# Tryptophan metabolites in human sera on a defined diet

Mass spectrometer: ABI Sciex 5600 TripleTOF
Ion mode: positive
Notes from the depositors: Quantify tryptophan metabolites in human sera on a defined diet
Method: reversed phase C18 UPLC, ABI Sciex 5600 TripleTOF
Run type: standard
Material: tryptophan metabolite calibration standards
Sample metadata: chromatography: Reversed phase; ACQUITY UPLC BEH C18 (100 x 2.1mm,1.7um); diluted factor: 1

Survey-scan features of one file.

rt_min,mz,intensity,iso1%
15.49,384.375,1.5e2,-
15.49,167.051,1.5e2,-
15.49,209.103,1.5e2,-
15.49,237.138,1.4e2,-
15.49,312.364,1.4e2,-
15.49,371.273,1.4e2,-
15.49,182.981,1.4e2,-
15.49,341.346,1.3e2,-
15.49,242.311,1.3e2,-
15.49,351.349,1.3e2,-
15.49,355.154,1.3e2,-
15.49,101.972,1.3e2,-
15.49,128.972,1.3e2,-
15.49,84.051,1.3e2,-
15.49,372.147,1.2e2,-
15.49,74.065,1.2e2,-
15.49,341.201,1.2e2,-
15.49,88.119,1.2e2,-
15.49,253.172,1.1e2,-
15.49,455.373,1.1e2,-
15.49,381.328,1.1e2,-
15.49,194.140,1.1e2,-
15.49,102.100,1.1e2,-
15.49,130.978,1.0e2,-
15.49,102.136,1.0e2,-
15.49,258.128,9.8e1,-
15.49,417.354,9.7e1,-
15.49,138.141,9.4e1,-
15.49,253.135,9.3e1,-
15.49,314.187,9.3e1,-
15.49,281.170,9.1e1,-
15.49,293.206,8.9e1,-
15.49,85.001,8.8e1,-
15.49,121.039,8.7e1,-
15.49,209.214,8.6e1,-
15.49,355.114,8.5e1,-
15.49,299.256,8.5e1,-
15.49,81.075,8.2e1,-
15.49,132.078,8.2e1,-
15.49,178.142,7.6e1,-
15.49,141.996,7.2e1,-
15.49,79.005,6.9e1,-
15.49,57.938,6.6e1,-
15.49,158.133,6.5e1,-
15.49,135.057,6.4e1,-
15.49,123.128,6.4e1,-
15.49,110.019,5.7e1,-
15.53,139.125,2.0e2,-
15.56,283.209,1.9e2,-
15.56,92.044,1.7e2,-
15.56,226.977,1.5e2,-
15.56,211.134,1.4e2,-
15.56,253.209,1.4e2,-
15.56,54.033,1.4e2,-
15.56,51.013,1.3e2,-
15.56,253.245,1.3e2,-
15.56,395.379,1.1e2,-
15.56,144.011,9.9e1,-
15.56,195.195,8.2e1,-
15.56,166.007,6.9e1,-
15.56,91.020,6.2e1,-
15.56,265.171,6.1e1,-
15.56,69.015,5.6e1,-
15.60,350.298,1.4e2,-
15.64,131.130,9.5e1,-
15.64,255.154,8.1e1,-
15.68,74.102,4.5e1,-
15.72,59.053,4.5e1,-
15.72,133.115,3.6e1,-
15.76,60.084,2.1e1,-
15.99,235.194,1.3e2,-
15.99,235.156,1.1e2,-
15.99,218.134,9.6e1,-
15.99,267.190,8.8e1,-
15.99,117.079,7.9e1,-
15.99,129.079,6.6e1,-
15.99,156.135,5.3e1,-
15.99,83.066,4.9e1,-
15.99,95.057,4.7e1,-
16.06,267.301,2.1e2,-
16.06,285.314,2.0e2,-
16.06,164.160,1.9e2,-
16.06,313.182,1.6e2,-
16.06,327.218,1.3e2,-
16.06,249.211,1.1e2,-
16.06,209.104,9.9e1,-
16.06,243.151,9.6e1,-
16.06,193.104,9.5e1,-
16.06,299.260,9.0e1,-
16.06,225.142,8.0e1,-
16.06,170.113,7.8e1,-
16.06,237.252,7.5e1,-
16.06,209.137,7.0e1,-
16.06,255.150,7.0e1,-
16.06,137.145,5.9e1,-
16.06,166.008,5.6e1,-
16.10,87.944,2.7e1,-
16.14,135.129,6.0e1,-
16.18,321.280,1.4e2,-
16.18,237.138,1.3e2,-
16.18,327.241,1.2e2,-
16.18,283.210,1.2e2,-
16.18,211.133,1.0e2,-
16.18,107.095,8.1e1,-
16.18,140.106,7.4e1,-
16.18,119.097,6.8e1,-
16.25,118.097,2.3e2,-
16.25,395.380,2.2e2,-
16.25,443.390,2.2e2,-
16.25,171.118,2.0e2,-
16.25,300.181,1.9e2,-
16.25,311.184,1.9e2,-
16.25,365.186,1.9e2,-
16.25,427.298,1.9e2,-
16.25,97.961,1.9e2,-
16.25,371.209,1.7e2,-
16.25,309.241,1.7e2,-
16.25,109.110,1.6e2,-
16.25,251.210,1.6e2,-
16.25,158.170,1.5e2,-
16.25,268.137,1.5e2,-
16.25,393.262,1.5e2,-
16.25,281.282,1.5e2,-
16.25,197.104,1.4e2,-
16.25,372.147,1.4e2,-
16.25,221.140,1.4e2,-
16.25,70.996,1.4e2,-
16.25,103.965,1.4e2,-
16.25,473.406,1.3e2,-
16.25,145.969,1.3e2,-
16.25,201.098,1.3e2,-
16.25,341.198,1.3e2,-
16.25,229.167,1.2e2,-
16.25,239.266,1.2e2,-
16.25,85.001,1.2e2,-
16.25,351.222,1.2e2,-
16.25,129.065,1.2e2,-
16.25,51.013,1.1e2,-
16.25,149.108,1.1e2,-
16.25,139.053,1.1e2,-
16.25,95.093,1.1e2,-
16.25,151.127,1.0e2,-
16.25,327.120,1.0e2,-
16.25,99.957,9.4e1,-
16.25,61.011,9.3e1,-
16.25,227.227,9.2e1,-
16.25,161.112,9.0e1,-
16.25,245.107,8.9e1,-
16.25,163.092,8.8e1,-
16.25,277.174,8.6e1,-
16.25,105.963,8.4e1,-
16.25,239.154,8.1e1,-
16.25,93.077,8.0e1,-
16.25,84.952,7.1e1,-
16.25,111.127,7.1e1,-
16.25,132.078,6.7e1,-
16.25,121.040,6.6e1,-
16.25,181.141,6.6e1,-
16.25,113.069,6.4e1,-
16.25,135.058,6.4e1,-
16.25,143.120,6.0e1,-
16.25,110.018,5.9e1,-
16.25,102.963,5.7e1,-
16.25,144.117,5.5e1,-
16.29,220.137,2.3e2,-
16.29,158.979,2.2e2,-
16.29,280.298,1.5e2,-
16.29,115.103,1.4e2,-
16.29,117.970,1.4e2,-
16.29,153.143,1.4e2,-
16.29,169.105,1.3e2,-
16.29,125.119,9.9e1,-
16.29,102.100,9.4e1,-
16.29,327.180,9.0e1,-
16.29,112.966,8.6e1,-
16.29,113.045,8.3e1,-
16.29,147.128,6.6e1,-
16.29,197.176,6.5e1,-
16.33,235.196,2.1e2,-
16.33,92.044,1.7e2,-
16.33,270.311,1.7e2,-
16.33,185.133,1.6e2,-
16.33,157.100,1.5e2,-
16.33,235.234,1.1e2,-
16.33,194.139,1.1e2,-
16.33,257.168,9.3e1,-
16.33,111.092,8.5e1,-
16.33,183.121,8.5e1,-
16.33,363.122,7.4e1,-
16.33,144.998,7.4e1,-
16.33,141.997,7.2e1,-
16.33,141.081,6.4e1,-
16.33,115.085,5.6e1,-
16.33,87.943,4.5e1,-
16.41,355.153,1.4e2,-
16.41,193.180,1.2e2,-
16.41,251.121,7.4e1,-
16.45,139.089,7.2e1,-
16.45,111.055,6.5e1,-
16.48,218.135,1.7e2,-
16.48,333.316,1.7e2,-
16.48,120.090,4.1e1,-
16.56,178.178,1.6e2,-
16.56,211.193,1.4e2,-
16.56,258.129,1.4e2,-
16.56,253.210,1.4e2,-
16.56,253.136,1.3e2,-
16.56,459.336,1.2e2,-
16.56,214.112,9.7e1,-
16.56,253.246,9.0e1,-
16.56,204.162,8.9e1,-
16.56,172.116,7.3e1,-
16.56,145.137,5.3e1,-
16.56,185.100,5.0e1,-
16.60,168.090,1.2e2,-
16.60,121.112,1.1e2,-
16.60,129.080,7.3e1,-
16.64,169.139,5.8e1,-
16.68,356.333,2.3e2,-
16.68,340.395,1.8e2,-
16.68,209.141,1.7e2,-
16.68,221.140,1.7e2,-
16.68,267.155,1.7e2,-
16.68,211.127,1.7e2,-
16.68,205.180,1.5e2,-
16.68,274.207,1.3e2,-
16.68,367.219,1.3e2,-
16.68,184.907,1.2e2,-
16.68,249.140,1.2e2,-
16.68,225.140,1.2e2,-
16.68,213.171,1.2e2,-
16.68,327.118,1.2e2,-
16.68,242.146,1.1e2,-
16.68,138.142,1.0e2,-
16.68,200.099,1.0e2,-
16.68,177.183,9.7e1,-
16.68,265.285,9.4e1,-
16.68,283.149,9.1e1,-
16.68,133.942,7.7e1,-
16.68,281.175,7.4e1,-
16.68,123.128,7.3e1,-
16.68,235.150,7.0e1,-
16.68,161.030,6.8e1,-
16.68,84.952,5.6e1,-
16.71,251.214,1.9e2,-
16.71,420.374,1.7e2,-
16.71,226.978,1.7e2,-
16.71,226.206,1.7e2,-
16.71,140.083,1.7e2,-
16.71,193.143,1.7e2,-
16.71,234.118,1.6e2,-
16.71,307.192,1.6e2,-
16.71,187.081,1.6e2,-
16.71,309.242,1.3e2,-
16.71,293.170,1.3e2,-
16.71,473.406,1.2e2,-
16.71,245.129,1.2e2,-
16.71,283.299,1.2e2,-
16.71,165.107,1.1e2,-
16.71,215.113,1.0e2,-
16.71,240.223,1.0e2,-
16.71,293.207,9.5e1,-
16.71,343.217,9.2e1,-
16.71,125.975,8.6e1,-
16.71,309.173,8.2e1,-
16.71,80.951,6.6e1,-
16.71,269.242,6.5e1,-
16.71,99.053,6.4e1,-
16.71,115.086,5.7e1,-
16.71,137.146,5.0e1,-
16.75,285.165,2.0e2,-
16.75,185.136,1.7e2,-
16.75,221.177,1.5e2,-
16.75,138.992,1.4e2,-
16.75,128.970,1.4e2,-
16.75,140.001,1.3e2,-
16.75,140.107,1.2e2,-
16.75,91.512,1.1e2,-
16.75,235.124,1.0e2,-
16.75,277.214,1.0e2,-
16.75,130.978,1.0e2,-
16.75,134.085,9.8e1,-
16.75,132.077,6.9e1,-
16.75,155.123,6.3e1,-
16.79,91.061,2.0e2,-
16.79,139.125,1.8e2,-
16.79,94.072,1.6e2,-
16.79,351.349,1.5e2,-
16.79,101.972,1.5e2,-
16.79,112.965,1.5e2,-
16.79,306.197,1.5e2,-
16.79,156.136,1.4e2,-
16.79,151.145,1.3e2,-
16.79,253.134,1.3e2,-
16.79,185.004,1.2e2,-
16.79,102.099,1.1e2,-
16.79,88.119,1.1e2,-
16.79,54.036,1.0e2,-
16.79,301.112,1.0e2,-
16.79,183.097,1.0e2,-
16.79,116.154,1.0e2,-
16.79,90.984,9.9e1,-
16.79,291.192,9.8e1,-
16.79,105.964,9.7e1,-
16.79,81.076,8.7e1,-
16.79,144.996,8.7e1,-
16.79,186.242,8.0e1,-
16.79,113.044,7.8e1,-
16.79,178.141,7.7e1,-
16.94,369.234,1.5e2,-
16.94,359.342,1.4e2,-
16.94,223.122,1.2e2,-
16.94,337.147,9.3e1,-
16.98,336.170,2.4e2,-
16.98,179.127,1.9e2,-
16.98,241.138,1.7e2,-
16.98,309.203,1.7e2,-
16.98,255.261,1.4e2,-
16.98,469.393,1.4e2,-
16.98,281.170,1.4e2,-
16.98,191.125,1.4e2,-
16.98,194.139,1.3e2,-
16.98,197.139,1.3e2,-
16.98,268.134,1.2e2,-
16.98,299.185,9.7e1,-
16.98,183.122,9.0e1,-
16.98,302.176,8.9e1,-
16.98,135.091,8.0e1,-
16.98,249.213,7.8e1,-
16.98,283.184,7.1e1,-
16.98,67.046,5.1e1,-
17.02,273.200,2.4e2,-
17.02,341.198,1.1e2,-
17.02,283.149,1.1e2,-
17.02,316.215,8.3e1,-
17.02,209.138,8.3e1,-
17.02,207.196,8.2e1,-
17.02,174.099,6.7e1,-
17.02,213.208,6.1e1,-
17.02,197.173,4.6e1,-
17.06,301.178,2.3e2,-
17.06,269.168,9.3e1,-
17.06,161.029,6.5e1,-
17.10,401.352,1.8e2,-
17.10,373.320,1.7e2,-
17.10,384.374,1.7e2,-
17.10,318.147,1.6e2,-
17.10,355.117,1.2e2,-
17.10,369.352,1.0e2,-
17.10,482.467,9.6e1,-
17.10,186.137,7.6e1,-
17.10,277.248,7.4e1,-
17.10,145.136,4.8e1,-
17.14,213.134,2.4e2,-
17.14,237.136,2.0e2,-
17.14,325.202,1.7e2,-
17.14,239.264,1.3e2,-
17.14,227.226,9.8e1,-
17.14,227.153,8.7e1,-
17.17,341.135,2.4e2,-
17.17,220.015,2.1e2,-
17.17,356.340,1.8e2,-
17.17,373.279,1.7e2,-
17.17,257.279,1.7e2,-
17.17,342.198,1.7e2,-
17.17,351.345,1.6e2,-
17.17,281.281,1.6e2,-
17.17,389.315,1.6e2,-
17.17,493.270,1.3e2,-
17.17,475.298,1.3e2,-
17.17,471.287,1.2e2,-
17.17,85.002,1.1e2,-
17.17,464.435,1.1e2,-
17.17,309.169,1.1e2,-
17.17,181.105,9.8e1,-
17.17,349.335,9.1e1,-
17.17,271.293,9.0e1,-
17.17,242.151,7.5e1,-
17.17,207.123,7.3e1,-
17.17,52.008,7.2e1,-
17.17,327.216,7.1e1,-
17.17,301.115,6.9e1,-
17.17,117.080,6.2e1,-
17.21,125.105,2.2e2,-
17.21,323.186,2.1e2,-
17.21,136.074,2.1e2,-
17.21,187.079,1.6e2,-
17.21,209.106,1.5e2,-
17.21,185.172,1.1e2,-
17.21,170.111,1.1e2,-
17.21,258.126,1.0e2,-
17.21,288.955,1.0e2,-
17.21,140.105,8.7e1,-
17.21,129.081,8.0e1,-
17.21,143.096,7.7e1,-
17.21,178.144,6.1e1,-
17.25,371.148,2.4e2,-
17.25,390.093,2.2e2,-
17.25,61.044,2.2e2,-
17.25,53.847,1.2e2,-
